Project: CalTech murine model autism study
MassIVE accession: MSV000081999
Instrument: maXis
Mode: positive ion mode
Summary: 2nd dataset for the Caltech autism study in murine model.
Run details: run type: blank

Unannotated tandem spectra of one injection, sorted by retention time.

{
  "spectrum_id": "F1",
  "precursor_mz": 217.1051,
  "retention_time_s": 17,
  "peak_list": [[125.983, 7], [131.002, 5], [132.034, 5], [143.998, 12], [161.078, 5], [176.959, 5], [176.991, 4], [177.012, 4], [182.912, 3], [184.971, 5], [195.025, 4], [213.016, 4], [217.106, 100]]
}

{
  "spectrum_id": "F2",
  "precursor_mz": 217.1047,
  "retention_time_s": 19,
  "peak_list": [[84.957, 3], [99.080, 2], [131.000, 3], [139.055, 3], [143.994, 10], [162.007, 7], [162.948, 2], [167.963, 2], [171.996, 3], [174.082, 7], [195.023, 4], [199.131, 3], [209.066, 3], [217.105, 100]]
}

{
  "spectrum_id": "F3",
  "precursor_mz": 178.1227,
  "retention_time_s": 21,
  "peak_list": [[84.958, 46], [101.002, 61], [112.022, 11], [119.014, 7], [119.050, 16], [130.999, 21], [133.050, 15], [143.068, 13], [149.013, 100], [158.964, 8], [166.838, 9], [167.022, 28], [168.023, 7], [178.126, 53]]
}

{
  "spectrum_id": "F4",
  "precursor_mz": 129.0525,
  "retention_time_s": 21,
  "peak_list": [[77.928, 5], [119.016, 10], [129.051, 100]]
}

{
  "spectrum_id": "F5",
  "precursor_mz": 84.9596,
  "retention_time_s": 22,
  "peak_list": [[84.959, 100]]
}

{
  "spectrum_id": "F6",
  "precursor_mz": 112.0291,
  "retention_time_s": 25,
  "peak_list": [[93.020, 4], [94.031, 11], [112.028, 100]]
}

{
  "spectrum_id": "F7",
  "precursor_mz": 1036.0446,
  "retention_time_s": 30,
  "peak_list": [[113.071, 7], [115.035, 57], [116.041, 11], [526.506, 15], [556.504, 7], [732.309, 7], [790.037, 6], [838.654, 7], [943.935, 28], [943.995, 100], [944.083, 7], [945.005, 33], [946.010, 17], [1005.963, 7]]
}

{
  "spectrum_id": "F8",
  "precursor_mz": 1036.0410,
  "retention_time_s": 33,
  "peak_list": [[115.038, 22], [132.991, 9], [384.818, 14], [416.894, 12], [493.338, 8], [526.499, 25], [531.521, 10], [572.146, 10], [572.533, 18], [638.734, 12], [943.934, 14], [943.993, 100], [944.978, 13], [945.997, 11]]
}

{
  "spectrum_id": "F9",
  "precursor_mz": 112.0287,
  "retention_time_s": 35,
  "peak_list": [[93.019, 21], [99.021, 12], [102.026, 7], [107.018, 8], [112.028, 100]]
}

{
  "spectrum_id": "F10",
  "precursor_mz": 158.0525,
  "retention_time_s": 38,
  "peak_list": [[79.022, 43], [81.022, 18], [84.013, 10], [92.950, 10], [97.031, 12], [112.028, 100], [113.964, 8], [115.998, 9], [120.997, 10], [121.014, 11], [121.032, 11], [130.070, 13], [139.071, 11], [142.985, 12]]
}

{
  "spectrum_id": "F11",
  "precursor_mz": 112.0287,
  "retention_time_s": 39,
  "peak_list": [[84.019, 9], [88.031, 11], [93.020, 8], [94.024, 12], [97.030, 11], [98.882, 5], [99.021, 41], [103.022, 7], [108.025, 10], [112.029, 100]]
}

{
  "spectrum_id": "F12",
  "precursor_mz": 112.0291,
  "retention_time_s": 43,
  "peak_list": [[86.979, 10], [90.013, 9], [93.022, 50], [99.020, 22], [103.088, 6], [112.028, 100]]
}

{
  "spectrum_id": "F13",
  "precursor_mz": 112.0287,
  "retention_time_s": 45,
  "peak_list": [[88.952, 5], [90.014, 6], [92.948, 4], [93.022, 18], [103.026, 8], [105.019, 8], [112.028, 100]]
}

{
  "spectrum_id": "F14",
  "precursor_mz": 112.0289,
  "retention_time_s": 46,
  "peak_list": [[90.018, 11], [93.022, 28], [99.021, 10], [100.116, 4], [102.028, 10], [103.022, 12], [112.029, 100]]
}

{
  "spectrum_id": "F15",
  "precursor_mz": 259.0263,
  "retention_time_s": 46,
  "peak_list": [[130.998, 34], [140.039, 14], [149.014, 19], [167.021, 17], [174.974, 16], [184.978, 14], [185.033, 14], [188.025, 16], [209.032, 13], [220.876, 12], [223.048, 100], [223.113, 23], [248.935, 15], [259.028, 54]]
}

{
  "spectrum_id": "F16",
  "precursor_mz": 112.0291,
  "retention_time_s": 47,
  "peak_list": [[79.015, 8], [88.951, 6], [93.020, 40], [99.022, 20], [107.018, 9], [112.029, 100]]
}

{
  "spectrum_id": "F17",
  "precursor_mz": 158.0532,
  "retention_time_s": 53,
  "peak_list": [[79.020, 29], [106.028, 14], [106.993, 10], [112.028, 100], [113.030, 8], [113.964, 9], [114.972, 14], [121.033, 60], [122.028, 9], [124.996, 5], [139.074, 9], [153.010, 10]]
}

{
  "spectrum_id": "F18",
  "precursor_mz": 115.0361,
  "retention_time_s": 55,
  "peak_list": [[97.063, 9], [115.037, 100]]
}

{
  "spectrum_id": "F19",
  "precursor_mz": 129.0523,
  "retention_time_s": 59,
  "peak_list": [[84.958, 4], [88.955, 9], [114.024, 4], [119.021, 9], [129.053, 100]]
}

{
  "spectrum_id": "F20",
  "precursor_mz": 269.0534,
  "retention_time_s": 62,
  "peak_list": [[83.086, 9], [130.088, 5], [149.953, 8], [176.978, 13], [177.009, 72], [194.995, 18], [195.017, 100], [208.043, 7], [213.004, 13], [216.968, 9], [227.101, 9], [229.086, 11], [242.915, 11], [247.238, 20]]
}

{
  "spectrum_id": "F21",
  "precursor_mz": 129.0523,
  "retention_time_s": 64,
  "peak_list": [[97.009, 11], [100.932, 9], [119.040, 15], [129.052, 100]]
}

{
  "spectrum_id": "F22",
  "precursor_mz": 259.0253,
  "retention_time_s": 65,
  "peak_list": [[131.002, 36], [166.979, 17], [167.024, 18], [168.017, 13], [168.976, 17], [184.990, 77], [186.974, 12], [201.062, 13], [202.998, 15], [223.055, 100], [226.022, 13], [251.117, 12], [257.243, 29], [259.026, 37]]
}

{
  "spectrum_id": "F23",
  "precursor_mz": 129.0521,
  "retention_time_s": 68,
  "peak_list": [[122.977, 4], [127.015, 12], [129.053, 100]]
}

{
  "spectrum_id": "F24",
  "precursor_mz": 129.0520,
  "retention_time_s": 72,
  "peak_list": [[84.961, 5], [86.093, 8], [104.022, 8], [118.928, 8], [127.009, 7], [129.053, 100]]
}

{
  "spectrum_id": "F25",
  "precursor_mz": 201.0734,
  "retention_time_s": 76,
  "peak_list": [[118.946, 9], [131.001, 13], [140.966, 13], [171.970, 17], [177.931, 7], [178.854, 11], [182.937, 19], [183.023, 11], [184.137, 11], [184.969, 13], [194.994, 12], [201.072, 100]]
}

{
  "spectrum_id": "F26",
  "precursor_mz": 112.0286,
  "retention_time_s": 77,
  "peak_list": [[75.010, 13], [85.936, 2], [90.016, 6], [93.019, 14], [99.005, 6], [99.023, 4], [106.031, 6], [107.017, 16], [112.029, 100]]
}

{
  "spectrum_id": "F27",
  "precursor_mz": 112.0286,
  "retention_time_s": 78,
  "peak_list": [[75.011, 8], [77.071, 8], [84.019, 21], [84.959, 5], [89.911, 8], [90.018, 10], [93.018, 11], [99.019, 5], [103.020, 7], [106.026, 9], [106.961, 4], [112.028, 100]]
}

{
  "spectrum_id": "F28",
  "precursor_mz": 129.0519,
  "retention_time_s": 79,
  "peak_list": [[86.976, 5], [102.063, 9], [102.971, 12], [111.081, 9], [129.051, 100]]
}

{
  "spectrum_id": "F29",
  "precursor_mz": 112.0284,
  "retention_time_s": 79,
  "peak_list": [[75.010, 9], [84.016, 8], [93.019, 31], [99.019, 50], [102.025, 10], [103.024, 11], [112.027, 100]]
}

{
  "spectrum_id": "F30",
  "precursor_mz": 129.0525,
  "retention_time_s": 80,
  "peak_list": [[92.949, 5], [118.007, 7], [129.051, 100]]
}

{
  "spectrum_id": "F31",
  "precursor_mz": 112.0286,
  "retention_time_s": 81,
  "peak_list": [[87.996, 12], [93.020, 33], [96.005, 7], [112.029, 100]]
}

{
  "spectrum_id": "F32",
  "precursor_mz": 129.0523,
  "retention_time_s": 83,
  "peak_list": [[84.959, 5], [111.042, 5], [116.973, 8], [127.018, 11], [129.053, 100]]
}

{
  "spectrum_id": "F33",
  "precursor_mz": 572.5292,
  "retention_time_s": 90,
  "peak_list": [[112.030, 12], [131.001, 8], [166.974, 15], [263.003, 8], [287.941, 13], [345.176, 14], [386.462, 19], [444.840, 10], [454.406, 12], [478.490, 11], [526.503, 100], [527.009, 20], [540.505, 9], [540.769, 13]]
}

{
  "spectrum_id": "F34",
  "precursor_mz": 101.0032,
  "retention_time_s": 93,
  "peak_list": [[79.018, 23], [87.895, 5], [88.023, 100], [96.997, 6], [97.029, 35], [98.018, 9], [101.003, 70]]
}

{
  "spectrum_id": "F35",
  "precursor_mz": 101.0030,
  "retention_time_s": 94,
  "peak_list": [[79.019, 28], [88.023, 100], [89.027, 7], [97.027, 45], [101.002, 55]]
}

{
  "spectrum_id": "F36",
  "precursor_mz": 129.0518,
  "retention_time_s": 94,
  "peak_list": [[98.987, 8], [106.012, 12], [111.043, 5], [129.052, 100]]
}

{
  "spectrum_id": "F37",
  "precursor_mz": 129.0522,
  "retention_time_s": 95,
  "peak_list": [[103.023, 13], [117.959, 10], [129.053, 100]]
}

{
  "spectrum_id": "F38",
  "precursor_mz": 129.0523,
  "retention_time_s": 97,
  "peak_list": [[78.997, 6], [86.957, 5], [109.027, 6], [110.008, 5], [127.013, 7], [129.051, 100]]
}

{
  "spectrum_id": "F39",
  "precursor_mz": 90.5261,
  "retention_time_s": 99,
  "peak_list": [[79.017, 18], [87.073, 4], [88.024, 100], [88.084, 9]]
}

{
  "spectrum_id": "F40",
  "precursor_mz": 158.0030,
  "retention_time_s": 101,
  "peak_list": [[79.020, 14], [90.013, 8], [93.023, 11], [99.020, 11], [106.993, 15], [112.030, 100], [116.007, 10], [116.964, 11], [116.980, 12], [121.025, 8], [121.971, 9], [124.979, 19], [125.022, 17], [139.106, 10]]
}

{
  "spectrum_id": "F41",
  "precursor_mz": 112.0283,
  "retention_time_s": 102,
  "peak_list": [[75.008, 8], [79.017, 8], [83.062, 6], [88.024, 20], [88.936, 8], [90.014, 7], [93.019, 7], [99.021, 19], [100.023, 7], [101.034, 9], [102.026, 9], [112.027, 100]]
}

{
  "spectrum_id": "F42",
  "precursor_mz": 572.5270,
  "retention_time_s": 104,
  "peak_list": [[112.993, 10], [119.003, 10], [144.076, 11], [145.017, 8], [149.010, 11], [198.033, 10], [220.978, 9], [293.251, 9], [311.093, 10], [314.891, 10], [340.783, 9], [372.015, 10], [526.500, 100], [527.014, 19]]
}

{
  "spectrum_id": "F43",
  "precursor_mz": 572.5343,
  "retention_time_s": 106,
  "peak_list": [[131.000, 16], [149.010, 14], [245.937, 6], [296.924, 6], [445.828, 7], [451.470, 7], [470.521, 7], [501.172, 6], [526.505, 100], [527.010, 31], [527.532, 14], [535.508, 17], [536.021, 7], [564.322, 7]]
}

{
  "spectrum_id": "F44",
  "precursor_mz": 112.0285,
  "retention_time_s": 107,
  "peak_list": [[79.014, 7], [84.016, 12], [84.061, 5], [88.023, 17], [89.021, 6], [90.949, 3], [93.023, 24], [97.028, 6], [97.107, 3], [99.021, 21], [100.034, 17], [107.020, 6], [112.028, 100]]
}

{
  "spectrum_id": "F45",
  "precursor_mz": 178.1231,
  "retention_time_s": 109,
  "peak_list": [[91.044, 8], [100.999, 3], [119.013, 3], [119.048, 8], [131.002, 6], [143.000, 5], [149.012, 25], [159.009, 4], [159.963, 4], [159.985, 5], [163.026, 9], [167.023, 10], [168.022, 3], [178.125, 100]]
}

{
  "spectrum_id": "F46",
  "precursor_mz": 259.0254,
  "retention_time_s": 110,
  "peak_list": [[95.079, 11], [132.986, 10], [149.014, 55], [156.089, 13], [166.983, 13], [167.025, 46], [167.096, 13], [184.987, 27], [202.998, 12], [205.032, 10], [217.008, 16], [223.052, 100], [224.053, 21], [259.029, 67]]
}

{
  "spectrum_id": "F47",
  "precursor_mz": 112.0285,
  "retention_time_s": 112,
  "peak_list": [[75.009, 5], [75.042, 7], [84.015, 6], [88.025, 19], [93.019, 17], [97.007, 5], [97.026, 6], [99.020, 24], [101.014, 5], [104.030, 2], [107.023, 5], [112.029, 100]]
}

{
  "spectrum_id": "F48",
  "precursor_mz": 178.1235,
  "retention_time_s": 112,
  "peak_list": [[101.004, 17], [101.061, 8], [109.101, 13], [116.002, 6], [130.999, 23], [136.006, 8], [149.016, 25], [159.967, 6], [165.997, 6], [167.025, 19], [170.959, 8], [173.041, 4], [178.124, 100]]
}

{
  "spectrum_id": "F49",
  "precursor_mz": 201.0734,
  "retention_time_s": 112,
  "peak_list": [[81.071, 11], [118.941, 12], [121.099, 11], [128.949, 8], [138.136, 9], [146.959, 7], [149.014, 17], [178.005, 18], [178.110, 14], [178.958, 10], [182.984, 13], [183.107, 11], [195.964, 14], [201.070, 100]]
}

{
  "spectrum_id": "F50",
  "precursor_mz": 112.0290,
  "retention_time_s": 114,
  "peak_list": [[84.961, 4], [85.017, 2], [88.022, 14], [90.015, 6], [93.020, 26], [97.029, 21], [99.022, 26], [107.024, 9], [112.028, 100]]
}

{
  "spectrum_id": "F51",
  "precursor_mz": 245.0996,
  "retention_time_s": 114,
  "peak_list": [[102.092, 11], [149.012, 8], [167.024, 13], [167.068, 10], [169.024, 11], [185.063, 11], [194.134, 13], [199.059, 11], [202.970, 10], [209.058, 10], [223.144, 15], [240.035, 10], [243.098, 10], [245.101, 100]]
}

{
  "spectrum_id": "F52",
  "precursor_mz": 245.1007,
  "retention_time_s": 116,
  "peak_list": [[102.092, 14], [105.034, 11], [152.986, 8], [160.081, 18], [167.023, 27], [181.038, 13], [202.978, 8], [205.125, 9], [210.161, 10], [219.013, 14], [227.032, 22], [227.084, 10], [243.190, 17], [245.099, 100]]
}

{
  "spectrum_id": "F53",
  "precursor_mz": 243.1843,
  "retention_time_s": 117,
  "peak_list": [[81.073, 52], [102.082, 100], [103.085, 45], [123.115, 32], [131.001, 45], [149.015, 30], [154.055, 59], [184.067, 37], [196.929, 43], [202.107, 43], [216.926, 29], [225.116, 43], [228.926, 36], [236.943, 93]]
}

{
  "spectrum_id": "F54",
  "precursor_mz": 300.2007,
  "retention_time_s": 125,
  "peak_list": [[143.094, 17], [159.066, 5], [160.040, 4], [193.139, 21], [194.142, 5], [202.106, 4], [216.125, 7], [221.055, 5], [227.141, 4], [245.147, 5], [246.124, 5], [250.153, 6], [281.171, 4], [300.200, 100]]
}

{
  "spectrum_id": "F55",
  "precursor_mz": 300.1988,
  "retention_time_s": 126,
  "peak_list": [[86.097, 3], [102.093, 6], [123.116, 6], [145.054, 3], [159.065, 7], [193.138, 22], [202.107, 12], [207.055, 2], [216.122, 12], [217.123, 3], [227.142, 3], [257.028, 3], [283.270, 3], [300.199, 100]]
}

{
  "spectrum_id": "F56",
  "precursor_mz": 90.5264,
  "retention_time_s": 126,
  "peak_list": [[76.517, 10], [79.017, 8], [88.023, 100]]
}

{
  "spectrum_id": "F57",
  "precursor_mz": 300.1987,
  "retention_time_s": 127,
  "peak_list": [[102.089, 7], [112.028, 5], [114.057, 5], [123.119, 15], [173.126, 7], [193.138, 38], [198.810, 7], [202.106, 9], [206.145, 6], [214.955, 5], [216.117, 6], [246.101, 5], [259.010, 6], [300.201, 100]]
}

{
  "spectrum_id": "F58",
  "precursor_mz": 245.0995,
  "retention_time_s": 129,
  "peak_list": [[89.059, 7], [115.014, 8], [123.077, 6], [124.088, 8], [165.070, 8], [166.978, 9], [184.993, 6], [187.014, 7], [207.005, 7], [216.005, 9], [217.074, 10], [223.075, 6], [237.074, 7], [245.098, 100]]
}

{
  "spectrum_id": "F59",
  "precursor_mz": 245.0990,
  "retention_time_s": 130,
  "peak_list": [[121.021, 6], [121.082, 7], [153.053, 11], [161.081, 7], [166.975, 8], [169.079, 7], [173.068, 7], [184.985, 7], [186.937, 6], [188.965, 6], [213.083, 7], [225.237, 9], [229.025, 7], [245.100, 100]]
}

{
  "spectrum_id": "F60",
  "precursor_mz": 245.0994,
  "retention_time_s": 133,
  "peak_list": [[97.104, 13], [108.088, 11], [114.055, 22], [146.045, 12], [152.971, 11], [171.010, 9], [176.079, 15], [209.024, 9], [210.115, 10], [220.997, 9], [226.074, 9], [227.018, 9], [230.008, 11], [245.101, 100]]
}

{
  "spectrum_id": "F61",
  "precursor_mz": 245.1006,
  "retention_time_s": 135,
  "peak_list": [[130.992, 15], [149.012, 17], [149.038, 9], [155.009, 18], [169.018, 21], [174.059, 10], [177.035, 13], [183.178, 14], [187.065, 18], [201.111, 13], [217.159, 9], [235.062, 13], [237.081, 11], [245.097, 100]]
}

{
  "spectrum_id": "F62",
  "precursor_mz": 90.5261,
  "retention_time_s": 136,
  "peak_list": [[79.021, 21], [86.995, 7], [88.023, 100]]
}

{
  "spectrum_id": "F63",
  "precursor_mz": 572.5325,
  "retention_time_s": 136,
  "peak_list": [[149.012, 22], [167.023, 12], [197.016, 6], [364.396, 6], [449.150, 7], [513.435, 6], [526.503, 100], [526.718, 8], [527.004, 29], [528.013, 7], [528.510, 6], [535.505, 14], [565.964, 7], [569.322, 9]]
}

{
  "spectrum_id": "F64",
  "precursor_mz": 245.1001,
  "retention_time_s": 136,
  "peak_list": [[93.052, 11], [149.012, 20], [151.017, 12], [161.095, 7], [166.982, 5], [167.001, 11], [167.023, 24], [183.181, 21], [198.988, 7], [204.125, 9], [227.025, 5], [245.101, 100]]
}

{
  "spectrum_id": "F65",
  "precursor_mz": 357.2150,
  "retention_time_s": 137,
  "peak_list": [[90.979, 18], [123.120, 20], [143.095, 61], [159.074, 19], [173.075, 18], [202.105, 40], [216.121, 50], [250.154, 92], [280.119, 16], [291.703, 15], [328.383, 15], [341.245, 21], [355.240, 31], [357.216, 100]]
}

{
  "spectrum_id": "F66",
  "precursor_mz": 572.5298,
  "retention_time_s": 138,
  "peak_list": [[131.001, 18], [149.009, 18], [215.131, 7], [233.110, 8], [241.953, 7], [322.165, 7], [376.899, 7], [456.015, 8], [477.570, 9], [526.504, 100], [527.013, 28], [528.510, 12], [545.975, 8], [552.744, 7]]
}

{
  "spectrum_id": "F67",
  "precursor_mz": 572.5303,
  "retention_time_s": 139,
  "peak_list": [[149.012, 12], [227.152, 10], [291.074, 12], [386.427, 14], [451.496, 12], [526.425, 9], [526.504, 100], [527.012, 33], [527.274, 9], [539.928, 9], [543.514, 12], [545.956, 11], [556.016, 9], [565.951, 10]]
}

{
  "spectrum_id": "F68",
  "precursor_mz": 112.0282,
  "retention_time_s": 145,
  "peak_list": [[84.015, 5], [88.023, 15], [90.018, 11], [93.021, 22], [96.082, 3], [97.018, 5], [97.991, 2], [99.021, 14], [110.009, 3], [112.029, 100]]
}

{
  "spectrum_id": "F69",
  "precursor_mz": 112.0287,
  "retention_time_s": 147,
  "peak_list": [[75.042, 3], [79.016, 9], [88.022, 20], [89.022, 4], [90.015, 6], [93.020, 51], [97.006, 4], [97.028, 6], [99.021, 7], [100.119, 4], [102.026, 5], [106.031, 7], [107.026, 4], [112.029, 100]]
}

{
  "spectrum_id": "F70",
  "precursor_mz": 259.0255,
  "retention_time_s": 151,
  "peak_list": [[109.088, 9], [131.004, 47], [149.011, 24], [166.980, 21], [184.987, 39], [186.987, 11], [202.998, 43], [203.182, 9], [213.078, 9], [223.048, 100], [224.052, 12], [228.113, 8], [238.065, 8], [259.026, 41]]
}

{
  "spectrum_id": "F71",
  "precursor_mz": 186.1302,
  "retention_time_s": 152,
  "peak_list": [[75.033, 5], [84.960, 7], [123.114, 6], [127.099, 5], [128.093, 5], [139.052, 6], [144.093, 6], [150.065, 5], [159.955, 5], [163.116, 100], [164.114, 8], [181.123, 44], [181.952, 6], [186.131, 46]]
}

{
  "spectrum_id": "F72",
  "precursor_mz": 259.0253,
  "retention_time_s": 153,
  "peak_list": [[112.995, 7], [131.002, 20], [149.009, 29], [154.938, 7], [157.046, 7], [166.979, 10], [167.019, 9], [168.981, 8], [184.922, 7], [184.988, 48], [203.000, 38], [223.049, 100], [224.053, 12], [259.026, 61]]
}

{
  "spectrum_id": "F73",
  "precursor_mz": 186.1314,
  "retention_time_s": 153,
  "peak_list": [[95.061, 10], [107.048, 19], [127.094, 27], [140.043, 12], [141.050, 11], [142.925, 18], [144.066, 11], [145.104, 35], [163.115, 99], [163.939, 11], [164.120, 32], [167.021, 11], [181.124, 92], [186.131, 100]]
}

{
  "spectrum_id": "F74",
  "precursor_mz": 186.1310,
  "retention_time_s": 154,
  "peak_list": [[113.091, 8], [141.960, 8], [145.103, 7], [149.011, 7], [153.074, 8], [163.114, 100], [164.112, 8], [164.991, 7], [167.091, 7], [181.128, 36], [181.953, 6], [182.131, 20], [183.867, 9], [186.131, 51]]
}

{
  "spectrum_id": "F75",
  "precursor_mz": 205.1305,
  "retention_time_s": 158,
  "peak_list": [[77.003, 8], [114.969, 11], [145.021, 7], [149.016, 9], [163.107, 9], [163.969, 9], [168.122, 8], [175.983, 15], [178.119, 13], [182.103, 10], [187.121, 10], [199.048, 8], [205.128, 100]]
}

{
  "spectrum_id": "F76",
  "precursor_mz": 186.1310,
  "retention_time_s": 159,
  "peak_list": [[102.090, 5], [108.059, 4], [113.040, 6], [127.096, 4], [131.002, 5], [145.103, 8], [163.114, 100], [164.114, 23], [167.022, 6], [179.985, 4], [181.091, 10], [181.128, 41], [183.125, 4], [186.131, 70]]
}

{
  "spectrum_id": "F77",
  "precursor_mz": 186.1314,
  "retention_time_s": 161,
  "peak_list": [[93.038, 4], [114.014, 4], [127.093, 11], [129.023, 5], [143.087, 5], [143.993, 4], [145.107, 11], [145.930, 4], [163.114, 100], [164.118, 17], [181.125, 46], [181.948, 5], [182.129, 9], [186.131, 42]]
}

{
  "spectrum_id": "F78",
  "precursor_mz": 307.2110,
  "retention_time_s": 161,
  "peak_list": [[113.094, 17], [117.085, 14], [121.016, 24], [133.965, 15], [137.006, 23], [150.971, 13], [153.003, 41], [155.023, 23], [162.068, 14], [208.057, 14], [227.081, 14], [231.057, 18], [289.211, 15], [307.213, 100]]
}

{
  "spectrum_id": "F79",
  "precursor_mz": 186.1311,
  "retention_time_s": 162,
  "peak_list": [[75.027, 8], [99.049, 4], [107.050, 10], [127.093, 11], [145.106, 12], [149.017, 9], [149.038, 4], [152.983, 5], [163.115, 100], [164.115, 20], [181.125, 54], [181.950, 8], [182.128, 10], [186.130, 56]]
}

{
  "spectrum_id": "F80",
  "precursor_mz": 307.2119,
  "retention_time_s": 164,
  "peak_list": [[81.069, 12], [131.000, 12], [137.007, 23], [152.981, 12], [153.001, 40], [155.021, 37], [171.013, 80], [172.022, 15], [223.117, 18], [235.044, 15], [259.045, 12], [260.001, 18], [274.092, 13], [307.208, 100]]
}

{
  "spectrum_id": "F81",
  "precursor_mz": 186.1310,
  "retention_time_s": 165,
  "peak_list": [[75.027, 10], [79.021, 5], [102.092, 4], [107.053, 6], [127.093, 8], [145.107, 11], [162.073, 4], [163.113, 100], [164.119, 9], [174.078, 4], [177.036, 6], [181.124, 65], [182.132, 7], [186.131, 73]]
}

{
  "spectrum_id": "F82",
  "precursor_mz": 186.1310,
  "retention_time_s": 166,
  "peak_list": [[75.027, 10], [127.098, 10], [145.103, 14], [145.128, 10], [149.007, 8], [161.098, 8], [161.957, 8], [163.116, 100], [164.128, 9], [165.064, 7], [180.835, 10], [181.125, 54], [182.127, 18], [186.132, 79]]
}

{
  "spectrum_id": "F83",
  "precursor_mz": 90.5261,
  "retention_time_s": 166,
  "peak_list": [[79.020, 12], [88.024, 100]]
}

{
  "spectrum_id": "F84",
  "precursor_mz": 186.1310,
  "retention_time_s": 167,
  "peak_list": [[76.027, 3], [93.021, 3], [107.051, 7], [112.977, 3], [126.955, 3], [127.091, 8], [134.040, 4], [145.105, 25], [163.116, 100], [164.120, 13], [181.126, 56], [181.954, 5], [182.127, 24], [186.131, 78]]
}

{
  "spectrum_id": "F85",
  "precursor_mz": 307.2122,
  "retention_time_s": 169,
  "peak_list": [[121.016, 8], [132.875, 5], [137.008, 18], [153.003, 16], [154.001, 5], [155.019, 25], [171.014, 34], [186.057, 6], [223.117, 23], [224.123, 7], [285.069, 8], [297.353, 5], [303.095, 9], [307.213, 100]]
}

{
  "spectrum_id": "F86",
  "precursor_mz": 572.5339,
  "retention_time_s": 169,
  "peak_list": [[120.082, 11], [134.997, 8], [151.008, 9], [167.024, 14], [251.077, 9], [321.920, 8], [324.999, 8], [409.174, 10], [411.231, 9], [457.503, 9], [458.168, 13], [526.506, 100], [526.998, 11], [570.279, 9]]
}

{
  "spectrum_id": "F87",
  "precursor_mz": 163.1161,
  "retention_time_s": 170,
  "peak_list": [[80.007, 26], [95.056, 23], [97.989, 16], [106.946, 27], [119.032, 26], [126.034, 24], [129.054, 35], [130.999, 24], [137.061, 30], [140.059, 56], [146.053, 21], [149.066, 32], [153.053, 24], [163.114, 100]]
}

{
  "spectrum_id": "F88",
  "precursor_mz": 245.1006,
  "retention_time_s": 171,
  "peak_list": [[84.958, 11], [86.060, 9], [128.040, 11], [151.007, 10], [159.084, 11], [180.035, 15], [185.122, 12], [201.027, 10], [201.066, 10], [222.966, 11], [226.182, 19], [226.221, 16], [227.180, 14], [245.101, 100]]
}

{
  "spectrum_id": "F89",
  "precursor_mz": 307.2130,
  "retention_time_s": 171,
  "peak_list": [[132.967, 8], [137.010, 12], [153.007, 14], [155.018, 11], [167.027, 8], [171.011, 33], [172.016, 9], [173.018, 10], [223.121, 26], [229.020, 11], [263.145, 11], [280.137, 8], [303.079, 12], [307.215, 100]]
}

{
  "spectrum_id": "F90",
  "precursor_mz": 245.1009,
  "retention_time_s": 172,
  "peak_list": [[151.005, 8], [171.083, 8], [172.965, 6], [186.066, 7], [190.176, 8], [191.016, 14], [195.010, 6], [196.961, 8], [199.058, 9], [200.030, 10], [203.926, 9], [207.079, 7], [209.138, 10], [245.101, 100]]
}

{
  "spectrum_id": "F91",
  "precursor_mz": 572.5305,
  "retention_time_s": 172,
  "peak_list": [[134.048, 9], [149.015, 19], [169.014, 15], [229.075, 10], [251.150, 13], [410.685, 11], [416.494, 13], [428.019, 12], [446.214, 10], [451.499, 15], [507.499, 15], [526.508, 100], [526.957, 10], [535.512, 12]]
}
